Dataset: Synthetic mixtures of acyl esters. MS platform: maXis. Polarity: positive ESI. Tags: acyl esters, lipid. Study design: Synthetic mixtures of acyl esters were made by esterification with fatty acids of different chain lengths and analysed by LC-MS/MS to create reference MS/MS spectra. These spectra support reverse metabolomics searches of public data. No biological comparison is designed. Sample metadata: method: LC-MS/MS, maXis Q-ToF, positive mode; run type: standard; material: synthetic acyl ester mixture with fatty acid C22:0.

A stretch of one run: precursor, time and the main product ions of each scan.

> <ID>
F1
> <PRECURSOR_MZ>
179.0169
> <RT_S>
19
ProductMz Height
159.007   999
174.985   137
157.010   91
150.951   69
156.975   63
148.001   59
152.933   38
161.001   35
168.961   31

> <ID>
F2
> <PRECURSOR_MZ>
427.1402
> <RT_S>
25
ProductMz Height
253.067   999
235.057   880
181.009   301
199.022   263
209.071   195
157.012   159
165.016   150
269.086   143
191.057   126
193.051   103

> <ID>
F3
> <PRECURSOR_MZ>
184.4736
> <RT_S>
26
ProductMz Height
152.930   999
167.953   566
168.961   421
149.942   362
150.949   272
153.959   239
144.988   174
155.957   122
153.935   98
179.935   87

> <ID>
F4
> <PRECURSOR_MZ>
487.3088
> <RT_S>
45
ProductMz Height
355.264   999
356.266   360
373.275   118
213.164   101
261.182   54
374.277   54
337.253   50
254.202   50
145.099   49
199.148   48

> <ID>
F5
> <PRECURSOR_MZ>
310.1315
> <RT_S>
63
ProductMz Height
152.945   999
170.955   674
188.966   486
154.942   354
172.951   167
190.962   146
156.940   59
248.970   50
230.962   42
173.953   36

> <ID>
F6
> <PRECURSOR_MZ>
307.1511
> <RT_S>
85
ProductMz Height
152.944   999
170.955   789
188.966   404
186.928   81
167.001   72
165.008   64
230.958   64
157.019   46
153.892   44

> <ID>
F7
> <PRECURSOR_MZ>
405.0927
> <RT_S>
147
ProductMz Height
327.079   999
328.084   181
233.036   116
251.047   78
153.069   73
229.099   45
329.080   44
215.024   35

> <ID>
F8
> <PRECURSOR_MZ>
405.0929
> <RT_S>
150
ProductMz Height
327.078   999
328.082   223
233.035   151
153.069   106
251.045   65
152.062   42
229.101   39
215.025   37
329.087   35
154.073   30

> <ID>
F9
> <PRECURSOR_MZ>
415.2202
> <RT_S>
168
ProductMz Height
341.094   999
337.204   629
355.217   340
259.122   177
319.197   110
338.206   85
356.225   66
241.114   65
247.053   64
339.222   55

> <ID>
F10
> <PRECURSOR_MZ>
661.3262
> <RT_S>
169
ProductMz Height
321.240   999
363.077   437
322.244   218
364.078   58
319.225   33

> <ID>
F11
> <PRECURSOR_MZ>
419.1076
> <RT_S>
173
ProductMz Height
341.094   999
342.097   240
247.050   108
152.061   72
167.083   48
251.051   38
229.041   34
343.097   32
165.070   30

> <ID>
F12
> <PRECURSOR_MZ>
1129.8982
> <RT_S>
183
ProductMz Height
359.294   999
360.299   260
341.285   155
149.133   71
323.270   45
249.182   44
163.151   37
361.300   35
342.288   33
223.170   31

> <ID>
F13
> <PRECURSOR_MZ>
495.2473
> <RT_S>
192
ProductMz Height
357.230   999
339.224   941
375.241   589
321.211   266
340.224   259
358.241   211
376.246   198
417.236   114
435.248   77
219.102   55

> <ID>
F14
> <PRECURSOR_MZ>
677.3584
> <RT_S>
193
ProductMz Height
377.091   999
378.095   277
323.257   227
345.237   85
324.258   84
321.236   48
323.151   43
379.095   34
395.099   33

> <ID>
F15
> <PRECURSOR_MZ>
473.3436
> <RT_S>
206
ProductMz Height
473.346   999
159.006   401
353.208   100
395.221   94
197.078   54

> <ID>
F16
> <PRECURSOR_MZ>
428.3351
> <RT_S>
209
ProductMz Height
311.187   999
329.200   824
287.196   795
369.127   658
245.106   612
269.183   562
370.127   487
184.952   370
223.104   329
288.192   316

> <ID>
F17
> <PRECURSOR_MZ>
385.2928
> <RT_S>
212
ProductMz Height
385.292   999
369.124   330
370.126   93
267.127   55

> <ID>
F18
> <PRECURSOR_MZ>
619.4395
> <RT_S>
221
ProductMz Height
540.005   999
619.441   594
477.988   319
558.021   273
475.991   178
393.971   169
455.986   159
413.979   138
415.971   124
541.008   94

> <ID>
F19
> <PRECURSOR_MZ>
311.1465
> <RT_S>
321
ProductMz Height
156.138   999
254.250   266
184.165   258
212.202   181

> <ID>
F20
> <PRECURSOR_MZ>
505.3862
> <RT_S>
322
ProductMz Height
505.388   999
321.242   366
322.245   106
503.406   53
503.371   36
317.204   28
219.092   22
291.158   22
191.102   19

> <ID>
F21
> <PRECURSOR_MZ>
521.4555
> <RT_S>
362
ProductMz Height
519.401   999
250.176   458
239.160   297
221.114   165
518.375   155
519.290   152
219.101   151
277.137   146
321.237   121
463.231   110

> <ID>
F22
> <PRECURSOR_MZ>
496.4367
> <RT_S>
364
ProductMz Height
493.386   999
494.388   393
494.564   230
451.332   108
237.109   88
209.076   87
163.075   58
195.100   51
309.162   46
493.242   40

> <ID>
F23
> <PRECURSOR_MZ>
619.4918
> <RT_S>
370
ProductMz Height
540.006   999
477.987   360
558.018   275
397.312   261
475.994   256
455.988   202
393.970   166
415.975   147
337.254   122
331.955   110

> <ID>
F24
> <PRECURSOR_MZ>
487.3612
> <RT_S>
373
ProductMz Height
487.360   999
193.083   56
485.354   55
237.108   46
484.469   46
471.249   44

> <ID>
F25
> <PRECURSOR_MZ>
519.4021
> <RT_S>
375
ProductMz Height
517.375   999
519.403   820
197.115   310
517.457   307
345.281   151
459.419   120
270.319   99
161.128   97
235.127   85
461.367   84

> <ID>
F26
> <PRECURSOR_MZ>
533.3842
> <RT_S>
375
ProductMz Height
531.388   999
533.383   886
419.312   173
267.156   98
251.123   95
530.468   94
209.074   90
307.155   75
211.098   72
253.179   68

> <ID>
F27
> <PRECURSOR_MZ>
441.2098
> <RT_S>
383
ProductMz Height
237.107   999
181.084   940
209.073   725
295.150   609
439.236   565
169.157   485
183.064   478
237.222   423
255.121   419
225.077   416

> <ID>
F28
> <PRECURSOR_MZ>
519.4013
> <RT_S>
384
ProductMz Height
517.372   999
519.402   249
195.099   196
327.227   170
517.454   122
351.178   92
516.449   88
237.112   79
517.254   71
328.222   68

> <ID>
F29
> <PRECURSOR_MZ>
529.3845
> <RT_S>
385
ProductMz Height
275.157   999
317.205   900
331.221   688
527.409   415
529.389   376
295.153   370
267.120   309
526.411   271
261.139   256
251.123   251

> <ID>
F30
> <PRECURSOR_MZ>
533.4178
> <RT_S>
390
ProductMz Height
531.387   999
279.122   37
181.082   37
473.392   33
195.099   32
530.470   32

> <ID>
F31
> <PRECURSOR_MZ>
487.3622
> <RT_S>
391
ProductMz Height
487.360   999
209.081   55
179.066   36
485.390   36
211.091   33

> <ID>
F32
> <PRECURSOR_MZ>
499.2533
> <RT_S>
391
ProductMz Height
497.421   999
181.083   970
307.150   583
311.144   579
197.080   571
179.067   546
237.108   491
270.245   462
253.104   458
281.099   453

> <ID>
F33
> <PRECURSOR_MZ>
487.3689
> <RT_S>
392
ProductMz Height
209.080   999
267.116   882
181.087   794
223.093   695
197.081   666
283.114   660
193.118   648
179.102   631
325.164   625
207.101   619

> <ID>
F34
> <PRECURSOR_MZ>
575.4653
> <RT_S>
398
ProductMz Height
575.464   999
321.240   406
322.245   71
573.484   17
573.409   14

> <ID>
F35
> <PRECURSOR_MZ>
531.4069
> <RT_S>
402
ProductMz Height
529.461   999
367.356   899
529.394   512
227.188   238
211.091   217
181.081   201
209.078   201
165.089   190
307.116   190
368.369   187

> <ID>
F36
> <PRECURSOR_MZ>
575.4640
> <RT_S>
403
ProductMz Height
573.450   999
295.226   592
572.436   345
507.406   332
367.354   319
193.088   312
307.117   303
197.083   267
573.347   254
257.114   247

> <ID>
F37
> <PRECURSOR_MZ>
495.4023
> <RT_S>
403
ProductMz Height
495.402   999
365.196   28
493.325   25
265.105   24
221.113   24
177.087   23
181.080   20
263.124   19
235.093   18
193.086   18

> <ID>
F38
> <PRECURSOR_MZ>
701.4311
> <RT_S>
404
ProductMz Height
701.432   999
197.078   77
699.580   57
179.062   51
699.538   49
181.085   47
209.075   46
431.289   43
253.107   36
177.088   33

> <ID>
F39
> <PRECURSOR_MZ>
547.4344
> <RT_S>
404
ProductMz Height
545.403   999
239.163   68
223.093   66
545.274   58
153.051   58
209.078   56
341.153   51
193.082   49
487.409   48
319.192   47

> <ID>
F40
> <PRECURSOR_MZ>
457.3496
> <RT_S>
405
ProductMz Height
457.350   999
237.109   91
267.121   66
209.081   64
255.125   56
325.161   54
197.078   48
151.071   47
179.075   47
251.091   46

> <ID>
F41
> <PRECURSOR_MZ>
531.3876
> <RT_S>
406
ProductMz Height
531.386   999
211.131   93
529.459   91
181.084   66
209.079   44
529.389   42
267.118   42
197.078   41
221.117   38
235.127   37

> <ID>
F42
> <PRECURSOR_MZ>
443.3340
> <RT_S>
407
ProductMz Height
443.333   999
368.389   220
181.084   38
197.071   31
369.390   28
309.126   27
312.183   26
165.051   25
295.148   25

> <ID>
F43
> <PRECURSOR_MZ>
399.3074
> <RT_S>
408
ProductMz Height
399.309   999
209.077   77
181.082   50
397.190   41

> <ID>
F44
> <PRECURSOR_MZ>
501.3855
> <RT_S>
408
ProductMz Height
181.083   999
251.127   623
197.076   605
255.119   605
221.116   520
183.062   506
369.189   421
415.192   412
237.112   394
179.068   390

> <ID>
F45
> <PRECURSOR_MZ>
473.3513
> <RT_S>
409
ProductMz Height
473.344   999
209.079   86
197.077   75
267.121   73
471.341   47

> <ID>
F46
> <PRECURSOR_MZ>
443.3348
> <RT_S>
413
ProductMz Height
443.334   999
237.109   35
209.079   34
255.122   30
165.052   30
181.085   29
197.082   26
183.059   24

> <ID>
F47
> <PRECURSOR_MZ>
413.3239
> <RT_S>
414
ProductMz Height
413.324   999
183.060   71
223.093   56
209.079   55
265.106   50
193.085   49
181.080   48

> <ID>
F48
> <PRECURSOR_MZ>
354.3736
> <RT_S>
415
ProductMz Height
354.374   999
223.095   23

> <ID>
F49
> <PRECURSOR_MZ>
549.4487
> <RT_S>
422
ProductMz Height
549.446   999
225.146   787
547.381   600
323.196   248
546.409   226
363.255   173
547.441   160
237.109   152
347.292   136
193.084   131

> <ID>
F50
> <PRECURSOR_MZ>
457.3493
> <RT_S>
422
ProductMz Height
457.351   999
209.078   64
181.084   63
197.073   48
269.141   46
165.091   41
237.111   38
261.139   35

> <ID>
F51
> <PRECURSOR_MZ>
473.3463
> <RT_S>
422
ProductMz Height
473.344   999
165.052   64
471.334   51
471.309   50
197.077   44
239.096   41

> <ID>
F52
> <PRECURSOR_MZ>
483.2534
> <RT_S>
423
ProductMz Height
160.133   999
181.082   467
237.108   438
481.263   415
483.252   322
235.132   295
221.114   280
481.214   275
177.089   262
253.100   246

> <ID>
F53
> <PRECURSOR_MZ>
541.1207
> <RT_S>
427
ProductMz Height
541.121   999
301.060   30
299.064   20
300.063   20
283.049   13
302.061   11
147.066   10
167.055   10
281.052   9
417.030   9

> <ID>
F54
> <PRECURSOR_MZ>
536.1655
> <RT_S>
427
ProductMz Height
299.062   999
281.052   313
300.062   305
167.054   301
149.044   288
344.975   217
147.066   164
301.061   160
415.037   147
282.050   114

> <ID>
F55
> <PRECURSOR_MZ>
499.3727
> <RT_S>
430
ProductMz Height
385.305   999
386.311   295
499.373   142
159.037   127
211.089   40
251.124   38
255.124   34
237.108   34
267.121   32
181.083   31

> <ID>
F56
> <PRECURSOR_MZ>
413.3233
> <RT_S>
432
ProductMz Height
413.324   999
193.081   56
181.084   45
225.072   41

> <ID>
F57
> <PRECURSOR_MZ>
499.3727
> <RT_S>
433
ProductMz Height
385.307   999
181.085   463
179.065   283
497.267   277
223.091   257
193.081   254
295.152   244
209.081   225
159.039   211
195.095   211

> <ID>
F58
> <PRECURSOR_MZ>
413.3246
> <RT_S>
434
ProductMz Height
413.324   999
209.081   81
223.093   70
183.059   52
237.112   49
197.080   45
179.067   43
374.394   41

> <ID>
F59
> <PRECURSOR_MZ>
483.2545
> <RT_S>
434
ProductMz Height
295.150   999
179.068   962
237.113   913
481.248   709
197.080   703
423.247   635
481.286   629
207.100   579
235.129   579
165.087   549

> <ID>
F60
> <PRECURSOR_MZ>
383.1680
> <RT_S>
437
ProductMz Height
195.099   999
255.120   873
179.068   807
251.096   781
179.113   648
207.102   642
163.079   629
165.052   629
323.144   602
237.111   536

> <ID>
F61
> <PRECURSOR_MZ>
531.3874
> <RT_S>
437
ProductMz Height
531.388   999
529.366   39
253.107   37
529.417   29
237.105   24
529.470   23
197.074   22
195.101   22
223.091   22
339.175   21

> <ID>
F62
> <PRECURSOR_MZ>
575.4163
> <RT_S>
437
ProductMz Height
575.412   999
573.414   48
293.170   45
573.500   41
181.087   38
573.356   35
572.524   34
197.078   27
573.276   24
305.136   21

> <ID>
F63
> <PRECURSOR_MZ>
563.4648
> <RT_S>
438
ProductMz Height
561.395   999
563.469   208
279.126   52
279.157   50
277.143   49
305.137   39
313.158   38
193.082   37
239.125   36
561.493   34

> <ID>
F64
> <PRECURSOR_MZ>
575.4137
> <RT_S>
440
ProductMz Height
575.414   999
383.292   45
237.113   41
573.403   40
251.127   29
463.375   28
309.141   24
197.077   23
179.077   21
329.161   21

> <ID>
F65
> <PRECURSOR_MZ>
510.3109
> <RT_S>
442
ProductMz Height
510.312   999
248.164   547
249.169   102
398.186   93
399.186   23
371.290   23
193.083   21
508.591   18

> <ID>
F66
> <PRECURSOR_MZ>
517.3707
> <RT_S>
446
ProductMz Height
517.370   999
515.357   62
515.439   61
515.401   44
197.081   42
515.311   38
223.086   37
181.086   35
400.327   29
459.317   29

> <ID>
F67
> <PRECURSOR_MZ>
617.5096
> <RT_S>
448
ProductMz Height
617.511   999
540.008   93
331.226   62
575.465   54
181.084   54
476.002   53
335.221   44
329.159   36
615.493   35
455.984   35

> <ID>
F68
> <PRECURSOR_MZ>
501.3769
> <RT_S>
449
ProductMz Height
501.376   999
181.084   67
197.080   62
223.094   56
295.150   54
255.122   44
193.087   40
253.143   38
499.296   34
209.079   33

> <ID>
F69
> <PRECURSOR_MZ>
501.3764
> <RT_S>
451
ProductMz Height
501.376   999
237.111   63
181.085   42
197.078   35
249.148   30
183.062   29
309.163   28
209.076   27
179.074   27
267.117   27

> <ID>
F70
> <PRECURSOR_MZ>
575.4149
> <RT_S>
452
ProductMz Height
575.414   999
158.059   128
573.397   57
237.107   47
255.121   38
253.184   37
175.086   36
573.490   32
295.149   23
573.293   23

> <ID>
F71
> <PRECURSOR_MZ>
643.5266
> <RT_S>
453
ProductMz Height
643.528   999
321.240   301
641.538   44
322.245   41
345.277   40
181.082   32
601.477   26
641.363   22
641.595   20
255.120   18

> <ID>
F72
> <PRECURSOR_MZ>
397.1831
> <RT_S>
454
ProductMz Height
267.123   999
354.376   932
209.076   854
193.083   751
223.091   709
395.207   595
397.179   482
357.276   404
207.104   393

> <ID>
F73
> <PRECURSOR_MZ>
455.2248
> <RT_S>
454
ProductMz Height
181.082   999
197.075   992
235.133   931
267.119   911
237.105   883
323.148   816
253.143   775
339.142   714
221.116   707
163.075   659

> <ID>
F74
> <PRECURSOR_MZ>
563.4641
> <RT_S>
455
ProductMz Height
561.397   999
563.464   244
385.316   63
181.084   49
209.079   41
197.083   35
306.282   34
239.123   33
235.130   32
503.327   32

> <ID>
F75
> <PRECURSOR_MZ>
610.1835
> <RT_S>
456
ProductMz Height
355.070   999
239.095   575
285.009   504
299.061   432
356.070   431
221.085   298
357.069   235
167.057   203
418.996   200
281.052   184

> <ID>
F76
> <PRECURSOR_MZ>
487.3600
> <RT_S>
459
ProductMz Height
487.360   999
181.083   24
239.089   22
209.080   20
207.099   16

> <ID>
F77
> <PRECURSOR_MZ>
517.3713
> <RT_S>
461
ProductMz Height
517.370   999
515.348   59
195.098   45
514.443   26
311.145   25
515.276   25

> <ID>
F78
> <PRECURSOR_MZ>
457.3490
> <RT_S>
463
ProductMz Height
457.350   999
197.075   92
237.107   83
255.121   64
209.078   54
183.062   48
253.145   38
210.080   37

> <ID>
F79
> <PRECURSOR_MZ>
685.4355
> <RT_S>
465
ProductMz Height
685.436   999

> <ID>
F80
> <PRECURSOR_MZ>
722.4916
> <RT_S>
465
ProductMz Height
685.435   999
551.328   310
607.390   298
495.265   256
663.453   204
686.439   190
608.395   122
552.331   90
496.269   86
664.457   80

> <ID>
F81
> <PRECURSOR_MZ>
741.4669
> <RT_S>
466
ProductMz Height
551.328   999
607.391   817
495.266   768
663.453   622
608.395   315
552.333   300
496.270   290
664.459   251
439.203   189
665.460   81

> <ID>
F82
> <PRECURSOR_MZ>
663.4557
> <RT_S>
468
ProductMz Height
663.465   999
495.268   734
551.330   301
439.202   290
607.390   200
496.271   171
552.335   149
553.337   69
440.204   66
305.143   62

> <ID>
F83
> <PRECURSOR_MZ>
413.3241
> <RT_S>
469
ProductMz Height
368.389   999
410.437   740
411.438   550
369.394   489
413.323   212
370.395   80
209.080   62
350.382   54
354.373   31

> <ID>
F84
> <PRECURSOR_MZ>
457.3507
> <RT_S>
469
ProductMz Height
457.350   999
209.077   135
181.083   121
197.079   86
325.164   82
267.122   70
221.115   53
193.088   52
255.117   52
155.069   50

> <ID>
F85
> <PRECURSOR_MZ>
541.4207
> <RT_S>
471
ProductMz Height
385.306   999
386.310   267
541.424   150
201.089   101
371.289   71
387.305   55
181.082   49
209.078   39
195.098   37
237.113   34

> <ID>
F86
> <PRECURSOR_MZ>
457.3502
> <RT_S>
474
ProductMz Height
457.349   999
197.078   55
237.109   53
235.128   38
455.230   34
267.117   33
325.158   32

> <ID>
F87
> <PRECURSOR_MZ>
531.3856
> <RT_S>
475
ProductMz Height
531.387   999
529.371   41
181.081   27
529.290   25
529.433   21
253.145   19
295.161   19
267.120   18

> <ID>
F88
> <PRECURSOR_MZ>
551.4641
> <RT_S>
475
ProductMz Height
551.465   999
223.097   82
237.105   76
298.347   61
549.297   60
323.148   57
179.066   49
193.080   48
181.085   46
295.153   43

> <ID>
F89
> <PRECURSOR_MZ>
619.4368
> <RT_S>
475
ProductMz Height
619.438   999
617.518   108
540.009   98
617.441   48
617.365   42
295.221   31
277.145   30
237.110   29
617.318   28
455.988   27

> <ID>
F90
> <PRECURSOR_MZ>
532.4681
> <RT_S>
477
ProductMz Height
532.469   999
530.461   126
195.101   80
529.383   67
271.116   56
255.119   52
181.082   50
529.433   45

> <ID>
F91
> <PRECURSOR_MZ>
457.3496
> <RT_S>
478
ProductMz Height
457.350   999
209.078   47
207.096   37
455.224   36
261.132   34

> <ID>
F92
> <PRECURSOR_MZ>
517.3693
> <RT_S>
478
ProductMz Height
517.371   999
515.348   74
195.097   36

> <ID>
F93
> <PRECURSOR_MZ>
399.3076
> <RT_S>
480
ProductMz Height
399.309   999
396.413   66
397.421   45
397.289   35
397.214   33

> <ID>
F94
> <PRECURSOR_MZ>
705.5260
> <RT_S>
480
ProductMz Height
705.526   999
591.459   239
251.125   201
365.193   182
592.461   83
477.391   78
366.195   32
252.129   30
478.389   23
593.466   18

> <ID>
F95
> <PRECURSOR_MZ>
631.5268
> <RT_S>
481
ProductMz Height
631.527   999
195.097   89
321.241   74
629.528   66
181.085   63
628.493   54
269.132   51
629.307   48

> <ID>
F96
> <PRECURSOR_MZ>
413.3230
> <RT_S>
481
ProductMz Height
413.322   999
410.443   63
411.437   47
183.063   45

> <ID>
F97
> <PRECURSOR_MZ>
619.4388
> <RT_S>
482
ProductMz Height
619.438   999
540.007   98
617.436   56
617.516   53
477.386   49
477.982   42
296.150   34
249.111   30
179.066   30
239.149   30

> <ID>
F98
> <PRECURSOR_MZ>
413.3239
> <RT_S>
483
ProductMz Height
413.323   999
255.122   54
209.077   51
223.088   49

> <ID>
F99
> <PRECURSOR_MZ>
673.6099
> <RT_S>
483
ProductMz Height
673.610   999
350.343   208
361.309   128
671.529   49
362.315   47
351.341   46
255.114   44
195.096   44
309.130   43
329.154   39

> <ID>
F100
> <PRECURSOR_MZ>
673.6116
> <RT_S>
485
ProductMz Height
673.611   999
350.341   204
361.309   146
362.317   76
181.082   72
671.598   65
670.575   38
671.369   35
226.214   34
671.549   34

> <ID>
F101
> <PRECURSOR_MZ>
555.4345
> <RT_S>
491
ProductMz Height
385.306   999
386.309   298
555.436   188
215.105   157
399.323   96

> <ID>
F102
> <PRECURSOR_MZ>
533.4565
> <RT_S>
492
ProductMz Height
531.385   999
533.457   553
347.294   93
282.280   73
531.277   53
209.079   48
349.177   43
197.078   37

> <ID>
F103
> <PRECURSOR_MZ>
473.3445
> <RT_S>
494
ProductMz Height
473.344   999
471.331   59
209.080   40
255.121   37
197.081   36
267.120   34

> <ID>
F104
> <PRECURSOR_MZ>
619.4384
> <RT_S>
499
ProductMz Height
619.439   999
540.004   75
295.227   58
617.551   44
558.022   43
413.974   41
223.091   34
617.498   33
616.545   28
617.425   27

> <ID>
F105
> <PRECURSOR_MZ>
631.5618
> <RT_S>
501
ProductMz Height
631.564   999
181.085   73
329.157   61
207.101   47
197.077   44
211.092   43
239.145   43

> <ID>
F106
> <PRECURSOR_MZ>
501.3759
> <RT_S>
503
ProductMz Height
501.377   999
195.099   46
197.076   43
237.112   38
181.084   36
269.101   34

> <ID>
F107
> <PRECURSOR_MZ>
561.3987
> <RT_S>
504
ProductMz Height
561.397   999
559.388   108
255.124   42
195.096   41
267.120   36
295.161   36

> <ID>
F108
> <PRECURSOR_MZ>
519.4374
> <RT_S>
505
ProductMz Height
517.370   999
519.440   466
517.285   42
251.127   34
516.419   30

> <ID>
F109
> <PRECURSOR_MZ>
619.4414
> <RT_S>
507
ProductMz Height
619.438   999
540.003   112
617.416   46
558.015   46
254.151   42
477.991   42
193.087   40

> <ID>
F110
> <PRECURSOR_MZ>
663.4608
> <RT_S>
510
ProductMz Height
663.469   999
197.080   66
495.259   65
661.328   63
661.579   54

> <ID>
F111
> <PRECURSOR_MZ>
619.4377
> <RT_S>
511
ProductMz Height
619.439   999
539.996   53
329.154   47
558.021   44
617.416   37
297.128   32
393.975   32
476.002   32

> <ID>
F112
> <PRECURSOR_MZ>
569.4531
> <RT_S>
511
ProductMz Height
385.305   999
569.452   192
386.305   190
229.117   112
181.084   38
193.088   34
567.309   31
197.081   30

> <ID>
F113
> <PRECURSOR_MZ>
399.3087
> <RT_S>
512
ProductMz Height
399.308   999
181.084   41
223.090   36
267.127   35
195.101   34

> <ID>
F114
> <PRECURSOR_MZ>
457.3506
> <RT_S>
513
ProductMz Height
457.351   999
267.116   52
197.078   47
165.090   43
261.131   32

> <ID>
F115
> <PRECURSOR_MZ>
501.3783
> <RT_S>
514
ProductMz Height
501.376   999
499.259   33
223.092   30
195.097   29
255.121   27
283.114   26

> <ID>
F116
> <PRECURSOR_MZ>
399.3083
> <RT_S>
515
ProductMz Height
399.308   999
209.077   44

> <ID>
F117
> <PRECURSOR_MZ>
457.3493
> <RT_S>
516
ProductMz Height
457.349   999
209.080   48
181.082   45
165.052   43
197.078   43
309.164   40

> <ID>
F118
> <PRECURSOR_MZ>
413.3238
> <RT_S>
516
ProductMz Height
413.324   999
209.080   95
255.117   70
411.305   49
